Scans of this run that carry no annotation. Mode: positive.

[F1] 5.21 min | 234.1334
Product m/z,relative abundance
72.937,27
83.049,38
100.112,92
101.060,86
111.044,235
113.963,34
155.070,421
163.005,34
173.081,591
189.021,123
199.098,32
207.031,31
217.107,999
218.109,68

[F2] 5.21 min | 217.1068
Product m/z,relative abundance
55.054,59
69.070,85
72.937,28
83.049,211
85.064,27
101.059,101
111.044,460
111.116,28
128.951,116
155.070,999
157.966,58
173.081,807
199.096,64
217.106,564

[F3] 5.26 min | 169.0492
Product m/z,relative abundance
81.033,47
93.070,30
96.961,30
107.085,40
107.960,35
109.028,311
111.007,30
126.031,134
128.950,179
141.054,999
142.058,60
151.039,57
154.026,97
169.049,658

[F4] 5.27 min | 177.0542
Product m/z,relative abundance
55.935,56
70.958,101
96.961,137
97.895,43
107.950,64
113.964,58
117.935,186
126.155,111
128.950,611
131.840,105
135.945,135
149.023,999
150.027,69
150.807,369

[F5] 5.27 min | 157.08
Product m/z,relative abundance
69.070,135
78.997,406
101.060,323
106.992,548
108.077,117
111.968,279
115.964,619
155.184,189
155.195,125
157.084,999

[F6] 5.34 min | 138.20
Product m/z,relative abundance
56.965,52
65.039,322
83.049,29
84.960,51
93.033,442
93.070,35
95.085,15
107.007,15
111.044,999
116.013,14
121.028,38
121.101,31
125.060,14

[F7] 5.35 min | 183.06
Product m/z,relative abundance
56.942,67
72.937,187
95.049,64
97.969,308
98.984,85
105.033,48
113.964,999
123.044,62
125.060,116
127.979,40
133.028,422
137.060,116
141.959,498
165.055,169

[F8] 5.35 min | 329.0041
Product m/z,relative abundance
57.960,39
75.026,105
91.054,229
98.984,999
241.002,79
243.993,65
257.015,56
294.014,47

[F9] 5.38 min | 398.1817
Product m/z,relative abundance
147.920,47
155.165,95
157.060,112
158.990,96
160.954,95
162.956,230
164.982,66
164.997,283
167.070,999
169.182,247
169.198,76
178.071,78
235.031,47
245.892,46

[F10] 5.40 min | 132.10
Product m/z,relative abundance
71.049,26
72.937,999
73.065,105
75.026,135
78.999,44
87.044,124
88.004,110
89.002,25
90.948,51
91.054,33
105.070,43
113.964,680
115.964,166
117.959,101

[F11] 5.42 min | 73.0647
Product m/z,relative abundance
54.224,64
55.054,187
58.707,70
66.529,71
67.472,74
68.256,77
73.065,999

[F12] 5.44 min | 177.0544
Product m/z,relative abundance
55.935,79
70.958,105
81.034,57
89.940,76
96.961,126
106.992,43
107.950,68
113.964,46
117.935,180
128.951,608
135.945,137
149.023,999
150.027,68
158.961,54

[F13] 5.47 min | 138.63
Product m/z,relative abundance
56.965,40
64.032,79
65.039,329
66.069,41
84.960,31
93.033,447
93.907,26
93.912,119
93.984,25
94.873,30
109.914,285
111.044,999
135.909,41
137.024,25

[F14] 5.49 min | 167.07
Product m/z,relative abundance
59.049,24
73.065,85
79.054,43
84.960,999
105.033,39
105.963,150
111.020,62
124.956,39
135.044,40
137.060,107
149.023,91
149.044,57
149.953,47
167.070,444

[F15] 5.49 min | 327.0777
Product m/z,relative abundance
60.976,46
70.950,59
98.984,999
241.002,102
327.077,495

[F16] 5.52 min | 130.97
Product m/z,relative abundance
71.940,105
72.937,999
73.065,344
75.026,322
78.998,169
83.996,39
84.080,39
88.004,264
88.076,96
89.059,41
89.940,36
90.947,67
113.964,958
115.964,466

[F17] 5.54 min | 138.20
Product m/z,relative abundance
56.965,66
64.031,46
65.039,360
84.959,80
93.033,468
93.907,56
93.913,122
93.984,46
109.913,252
109.921,144
111.044,999
135.906,53

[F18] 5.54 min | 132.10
Product m/z,relative abundance
72.937,999
73.065,118
75.026,123
78.999,38
79.997,23
87.044,44
88.004,93
89.002,76
90.948,79
91.054,24
105.070,75
113.964,689
115.964,200
117.959,113

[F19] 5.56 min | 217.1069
Product m/z,relative abundance
55.054,49
69.070,91
72.937,59
83.049,261
89.023,19
89.059,60
101.060,105
111.044,569
111.116,71
128.951,122
155.070,999
173.081,823
199.096,71
217.106,675

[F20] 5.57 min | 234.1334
Product m/z,relative abundance
72.937,36
83.049,40
100.112,48
102.947,31
111.044,241
117.971,31
131.950,42
155.070,455
173.081,660
189.021,45
189.091,48
199.096,42
217.107,999
218.110,44

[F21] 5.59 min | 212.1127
Product m/z,relative abundance
81.033,547
84.959,170
95.049,52
95.085,52
105.033,166
109.028,249
113.963,51
125.059,173
135.044,61
149.060,261
151.038,254
153.054,51
165.054,57
195.091,999

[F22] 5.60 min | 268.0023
Product m/z,relative abundance
98.984,251
108.079,62
161.097,109
177.091,649
188.126,64
192.995,114
194.975,65
195.102,999
197.207,80
236.985,94
260.034,71

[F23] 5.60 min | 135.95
Product m/z,relative abundance
55.934,23
56.942,23
72.937,68
73.065,999
74.068,87
74.952,27
75.026,23
89.060,212
90.948,21
92.052,45
107.049,57
117.091,20
118.032,71
122.036,59

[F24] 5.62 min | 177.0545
Product m/z,relative abundance
55.935,94
70.958,110
72.937,53
88.968,55
89.940,69
96.961,169
107.950,82
113.964,50
117.935,190
128.951,719
135.945,139
149.023,999
150.027,54
158.961,69

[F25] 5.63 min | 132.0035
Product m/z,relative abundance
57.935,26
72.937,999
73.065,109
73.937,27
75.026,129
78.999,39
79.997,29
87.044,42
88.004,88
90.947,74
105.070,32
113.964,757
115.964,252
117.959,108

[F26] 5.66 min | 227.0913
Product m/z,relative abundance
55.935,125
70.958,79
96.961,158
105.935,250
114.956,128
128.951,672
135.945,219
143.959,136
145.930,999
145.954,78
163.940,965
167.071,81
181.049,296
186.955,115

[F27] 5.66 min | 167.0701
Product m/z,relative abundance
73.065,39
79.877,44
81.995,46
82.000,55
84.960,999
105.963,170
121.101,39
149.023,38
155.167,39
157.063,40
160.949,52
162.953,121
164.995,125
167.070,590

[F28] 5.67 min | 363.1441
Product m/z,relative abundance
141.176,52
157.062,76
158.989,66
160.950,55
162.949,158
164.985,192
165.001,166
167.070,999
169.178,135
169.194,185
313.924,59
330.789,55
336.701,69
342.774,60

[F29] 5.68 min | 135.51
Product m/z,relative abundance
55.054,13
59.049,12
73.065,999
74.068,60
75.026,27
89.060,240
91.054,16
92.053,17
107.049,30
117.091,37
118.031,26

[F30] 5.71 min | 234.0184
Product m/z,relative abundance
72.937,41
83.049,29
100.112,49
101.060,30
102.948,31
111.044,220
145.966,34
155.070,410
173.081,645
175.977,29
189.020,98
199.097,84
207.031,49
217.107,999

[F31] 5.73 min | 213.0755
Product m/z,relative abundance
81.034,98
107.049,183
109.028,74
125.060,31
135.044,101
140.047,323
151.039,66
154.967,57
155.070,294
163.039,234
167.070,65
195.064,30
195.092,999
196.094,72

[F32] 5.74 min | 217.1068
Product m/z,relative abundance
55.054,33
69.070,56
72.937,35
83.049,231
101.060,58
111.044,488
128.951,51
129.054,27
155.070,999
156.073,28
173.081,858
174.084,36
199.097,54
217.106,581

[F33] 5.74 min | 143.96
Product m/z,relative abundance
55.054,47
67.935,17
71.049,19
84.937,17
84.960,999
85.945,43
97.101,42
98.060,17
102.013,47
103.955,79
104.008,98
120.024,36
122.019,113
125.096,22

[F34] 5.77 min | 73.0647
Product m/z,relative abundance
52.756,76
55.054,534
73.065,999

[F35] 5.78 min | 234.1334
Product m/z,relative abundance
72.937,47
83.049,47
100.112,44
101.060,35
111.044,279
131.951,35
155.070,427
173.081,646
179.107,33
189.021,150
199.098,77
207.032,82
217.107,999
218.111,96

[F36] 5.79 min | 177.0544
Product m/z,relative abundance
55.935,113
70.958,140
81.034,58
88.968,57
89.940,82
96.961,166
107.950,98
113.964,67
117.935,209
128.951,732
135.945,157
149.023,999
150.026,66
158.961,59

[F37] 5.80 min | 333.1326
Product m/z,relative abundance
131.031,72
133.996,97
137.059,899
138.063,49
141.856,62
157.055,54
158.986,79
160.953,95
162.954,106
164.997,96
167.070,999
168.074,57
169.181,73
175.787,60

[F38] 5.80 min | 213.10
Product m/z,relative abundance
107.049,305
135.044,186
140.047,651
155.070,829
156.965,225
161.033,205
163.039,673
165.082,207
189.909,208
195.091,999
197.768,268
207.190,158
210.109,197
213.103,616

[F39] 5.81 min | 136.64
Product m/z,relative abundance
74.068,135
88.102,135
88.910,151
94.895,153
111.071,139
113.970,170
118.847,185
120.115,159
122.036,537
124.045,184
128.170,463
131.035,185
133.998,999

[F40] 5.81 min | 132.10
Product m/z,relative abundance
72.937,999
73.065,125
75.026,111
78.999,112
79.997,56
87.044,46
88.004,201
89.002,59
90.948,121
98.961,25
105.070,45
113.964,650
115.964,309
117.960,125

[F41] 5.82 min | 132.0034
Product m/z,relative abundance
57.935,26
72.937,999
73.065,128
75.026,135
78.999,123
87.044,85
88.004,90
89.002,77
90.948,110
98.961,26
105.070,32
113.964,720
115.964,268
117.959,99

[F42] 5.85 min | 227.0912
Product m/z,relative abundance
55.935,71
73.945,69
101.964,70
105.935,272
114.956,156
125.060,206
128.951,613
135.945,223
145.929,999
153.054,312
163.940,960
181.049,174
186.955,130
208.943,85

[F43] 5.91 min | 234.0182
Product m/z,relative abundance
72.937,54
83.049,31
100.112,28
101.060,34
111.044,207
113.964,32
131.950,37
143.951,29
155.070,374
173.081,549
189.021,90
199.097,103
217.107,999
218.111,37

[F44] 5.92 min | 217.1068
Product m/z,relative abundance
55.054,55
69.070,85
72.937,31
83.049,236
101.059,119
111.044,479
111.117,31
128.951,114
155.070,999
156.073,79
173.081,816
174.085,53
199.096,66
217.106,649

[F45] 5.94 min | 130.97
Product m/z,relative abundance
70.005,51
71.929,54
71.940,70
72.937,999
73.065,333
75.026,317
78.999,124
88.004,181
88.075,70
89.939,64
113.963,880
115.150,103
115.157,139
115.964,420

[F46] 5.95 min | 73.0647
Product m/z,relative abundance
52.289,248
59.084,281
62.594,324
63.077,314
63.566,282
65.582,357
66.100,344
68.239,465
68.789,344
69.346,393
69.909,379
70.483,326
71.060,771
73.065,999

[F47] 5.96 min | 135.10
Product m/z,relative abundance
55.054,10
59.049,28
72.937,13
73.065,999
74.068,50
75.026,11
89.060,248
107.049,32
117.091,33
118.032,29

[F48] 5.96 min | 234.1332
Product m/z,relative abundance
72.937,45
83.049,98
100.112,106
101.060,43
111.044,249
131.951,41
155.070,386
163.005,40
173.080,581
189.021,118
199.096,104
207.031,41
217.107,999
218.111,51

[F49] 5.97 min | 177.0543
Product m/z,relative abundance
55.935,92
70.958,131
88.968,53
89.940,58
96.961,152
106.992,42
107.950,104
113.964,61
117.935,180
128.951,699
135.945,146
149.023,999
150.027,57
158.961,75

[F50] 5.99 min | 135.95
Product m/z,relative abundance
55.935,35
56.942,36
59.049,33
72.937,52
73.065,999
74.068,86
74.953,15
75.026,16
89.060,215
90.063,14
90.948,30
107.049,29
117.091,37
118.031,53

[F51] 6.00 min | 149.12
Product m/z,relative abundance
59.049,540
65.038,42
73.065,999
80.992,44
84.959,134
89.940,418
104.009,269
105.033,150
112.955,143
113.940,58
121.028,486
122.019,134
130.966,622
132.003,602

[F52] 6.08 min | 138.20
Product m/z,relative abundance
56.965,433
65.039,150
66.072,52
84.064,53
84.960,225
93.033,235
93.070,82
95.994,69
103.976,67
109.915,186
111.044,999
121.029,150
135.070,99
135.910,83

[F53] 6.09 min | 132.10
Product m/z,relative abundance
68.879,43
72.937,999
75.026,81
78.999,53
79.996,51
87.044,78
88.004,92
89.002,60
90.947,55
107.916,48
113.964,667
115.151,46
115.964,282
117.959,106

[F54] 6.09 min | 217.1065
Product m/z,relative abundance
69.070,71
72.937,50
83.049,261
89.060,47
101.060,100
111.044,532
128.951,116
155.070,999
156.074,29
157.966,53
173.081,904
174.084,47
199.096,89
217.106,643

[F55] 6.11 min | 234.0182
Product m/z,relative abundance
72.937,97
83.049,65
100.112,67
101.060,22
111.044,265
145.965,21
155.070,336
173.081,545
175.976,74
189.021,29
194.940,22
199.096,89
217.107,999
218.111,55

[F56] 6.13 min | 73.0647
Product m/z,relative abundance
51.449,68
51.592,72
52.610,70
55.054,177
73.065,999

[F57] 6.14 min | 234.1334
Product m/z,relative abundance
72.937,75
83.049,74
100.112,79
101.059,71
102.947,33
111.044,198
113.963,32
155.070,387
163.005,31
173.081,541
174.084,32
189.021,90
199.096,64
217.107,999

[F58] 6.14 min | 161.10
Product m/z,relative abundance
72.937,115
75.026,223
84.960,999
92.052,178
98.962,176
99.969,129
101.059,53
113.963,472
114.956,251
115.964,160
117.979,140
118.032,302
125.986,57
133.064,443

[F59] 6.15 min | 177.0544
Product m/z,relative abundance
55.934,90
70.958,119
89.940,67
96.961,155
107.950,87
113.964,72
117.935,208
128.951,677
135.945,145
138.967,42
143.866,84
149.023,999
150.027,42
158.961,74

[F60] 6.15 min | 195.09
Product m/z,relative abundance
75.015,47
78.947,61
78.951,59
81.033,999
106.851,51
107.930,54
109.028,344
110.143,50
113.963,64
125.964,51
141.054,69
154.967,51
163.076,189
177.091,144

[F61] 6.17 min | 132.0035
Product m/z,relative abundance
72.937,999
73.065,165
75.026,128
78.999,179
79.997,95
83.997,36
87.044,90
88.004,227
89.002,143
90.947,96
113.964,777
115.964,404
117.960,161
127.979,33

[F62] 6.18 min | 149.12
Product m/z,relative abundance
59.049,537
71.929,65
72.937,88
73.065,999
80.992,65
89.940,340
104.009,215
105.033,93
107.950,82
112.956,84
121.028,418
122.019,161
130.966,570
132.003,567

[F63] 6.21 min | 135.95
Product m/z,relative abundance
55.934,27
59.049,22
68.998,26
72.937,38
73.065,999
73.981,19
73.985,20
74.068,88
74.917,28
74.953,19
89.059,198
90.948,21
91.054,17
118.031,18

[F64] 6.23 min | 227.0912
Product m/z,relative abundance
55.935,117
73.945,156
96.961,119
99.969,102
105.935,255
114.956,127
117.934,117
128.951,600
135.945,183
145.930,999
145.955,127
163.940,923
181.050,114
186.957,135

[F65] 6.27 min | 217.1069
Product m/z,relative abundance
55.054,50
69.070,105
72.937,78
83.049,252
89.059,54
101.060,102
111.044,517
111.117,65
128.950,128
155.070,999
157.966,70
173.081,842
199.096,80
217.106,640

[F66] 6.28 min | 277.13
Product m/z,relative abundance
115.039,286
129.018,240
141.164,45
155.149,86
155.160,122
157.049,999
158.972,98
158.984,96
160.938,73
160.949,56
195.912,47
210.821,48
213.923,97
267.048,66

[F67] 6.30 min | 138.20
Product m/z,relative abundance
56.965,261
65.039,229
69.070,26
81.070,44
83.049,108
84.960,244
93.033,377
93.070,106
95.049,85
95.085,38
97.065,44
111.044,999
121.028,121
121.101,93

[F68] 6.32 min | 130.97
Product m/z,relative abundance
71.940,84
72.937,999
73.065,228
75.026,328
78.999,188
84.081,45
88.004,264
88.075,112
89.940,46
90.948,40
112.967,78
113.964,916
115.964,404
127.979,36

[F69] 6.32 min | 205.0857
Product m/z,relative abundance
55.935,158
70.958,92
73.945,156
89.940,46
96.961,106
105.935,247
107.950,38
117.935,153
128.951,507
135.945,145
141.958,82
145.930,652
149.023,999
163.940,627

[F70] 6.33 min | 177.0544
Product m/z,relative abundance
55.935,94
70.958,121
81.033,54
88.968,45
89.940,82
96.961,161
107.950,91
113.964,67
117.935,196
128.951,674
135.945,172
149.023,999
150.027,53
158.961,75

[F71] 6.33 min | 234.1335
Product m/z,relative abundance
83.049,77
100.112,91
101.060,47
102.948,33
111.044,210
145.966,27
155.070,378
173.081,550
175.977,35
189.021,103
199.096,41
207.032,38
217.107,999
218.111,102

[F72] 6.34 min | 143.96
Product m/z,relative abundance
66.039,30
73.987,41
75.877,28
79.878,37
81.996,35
82.000,32
84.959,999
88.086,49
88.892,32
93.985,31
102.985,30
103.955,53
104.009,112
122.019,54

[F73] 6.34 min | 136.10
Product m/z,relative abundance
68.997,54
72.937,113
73.065,999
74.068,156
74.919,35
74.953,38
75.026,35
89.059,207
89.879,37
90.947,54
92.052,33
118.032,50
118.942,43
132.995,37

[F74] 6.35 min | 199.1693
Product m/z,relative abundance
55.935,94
69.070,131
70.958,159
96.039,81
96.961,259
107.950,92
117.934,183
122.124,82
126.156,175
128.950,999
131.838,140
135.945,158
158.961,188
181.085,213

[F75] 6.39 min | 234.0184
Product m/z,relative abundance
72.937,33
83.049,29
89.060,24
100.112,117
101.060,70
102.948,26
111.044,153
113.963,27
143.951,26
155.070,403
173.081,525
189.021,87
199.096,89
217.107,999

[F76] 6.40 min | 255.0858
Product m/z,relative abundance
55.934,58
55.962,56
67.006,59
163.075,77
165.902,67
183.912,299
195.912,771
213.923,999
214.216,164

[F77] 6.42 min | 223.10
Product m/z,relative abundance
116.017,26
135.838,61
138.963,62
141.959,80
143.856,89
143.869,42
149.023,999
150.026,26
150.811,106
160.211,31
162.198,28
174.941,31
177.054,158
177.209,29

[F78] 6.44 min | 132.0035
Product m/z,relative abundance
72.937,999
73.065,122
75.026,157
78.999,171
79.996,121
86.096,26
87.044,99
88.004,255
89.002,124
90.947,77
105.070,39
113.964,657
115.964,453
117.959,201

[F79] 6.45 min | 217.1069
Product m/z,relative abundance
55.054,47
69.070,87
72.937,77
83.049,218
101.059,88
111.044,474
128.950,130
155.070,999
156.073,64
157.966,70
173.081,953
176.984,52
199.096,90
217.106,583

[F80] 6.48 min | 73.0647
Product m/z,relative abundance
52.663,280
55.054,249
58.270,242
69.911,421
71.059,321
73.065,999

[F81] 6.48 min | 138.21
Product m/z,relative abundance
56.965,203
65.038,140
93.033,230
109.918,479
111.044,999

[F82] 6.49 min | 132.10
Product m/z,relative abundance
72.937,999
88.004,137
105.070,104
113.963,781
115.154,331
115.964,384
117.959,156

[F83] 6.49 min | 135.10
Product m/z,relative abundance
52.059,18
55.908,21
67.899,32
68.997,33
73.065,999
74.068,24
74.918,65
80.921,18
83.088,22
89.060,216
89.881,70
107.049,19
118.031,21
126.047,17

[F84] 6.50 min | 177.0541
Product m/z,relative abundance
55.935,106
70.958,132
81.033,59
88.968,49
89.940,57
96.961,145
107.950,76
113.964,51
117.935,169
128.951,665
135.945,143
149.023,999
150.026,55
158.961,62

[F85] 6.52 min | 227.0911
Product m/z,relative abundance
55.935,119
73.945,58
105.935,176
114.956,139
117.934,59
128.951,487
135.945,210
141.959,67
143.959,135
145.930,999
163.940,810
181.049,127
186.956,134
209.044,146

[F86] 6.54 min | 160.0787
Product m/z,relative abundance
55.934,55
56.942,85
72.937,246
74.042,45
75.026,271
81.033,60
92.053,202
97.969,245
113.964,999
118.032,392
128.951,89
133.065,136
136.042,73
141.959,143

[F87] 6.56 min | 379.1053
Product m/z,relative abundance
98.088,88
157.133,108
188.144,102
205.140,143
210.973,126
217.052,999
279.142,134
283.731,148
348.850,141

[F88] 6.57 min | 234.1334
Product m/z,relative abundance
72.937,36
83.049,41
100.112,76
101.060,70
111.044,176
113.964,27
117.971,25
155.070,361
173.081,574
189.021,104
199.096,82
207.032,30
217.107,999
218.110,35

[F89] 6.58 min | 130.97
Product m/z,relative abundance
71.940,86
72.937,999
73.065,220
75.026,230
78.999,277
83.997,43
84.081,40
87.004,43
88.004,447
88.075,82
90.947,88
112.967,80
113.964,950
115.964,659

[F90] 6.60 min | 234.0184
Product m/z,relative abundance
72.937,41
83.049,42
100.112,48
102.948,34
111.044,235
113.963,29
155.070,422
163.976,33
173.081,562
175.977,39
189.021,78
199.096,105
207.031,32
217.107,999

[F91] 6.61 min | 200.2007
Product m/z,relative abundance
55.935,91
69.070,76
70.958,161
88.968,75
89.940,82
96.961,250
107.950,101
117.935,209
128.951,999
135.945,168
137.964,99
158.961,200
187.023,95
200.201,137

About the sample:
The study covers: Bacteria, Fungi
Instrument: Q Exactive Plus
Extract: 50% methanol soak
Method: reverse phase LC-MS/MS, Q Exactive Plus
Material: wood shavings extract
Data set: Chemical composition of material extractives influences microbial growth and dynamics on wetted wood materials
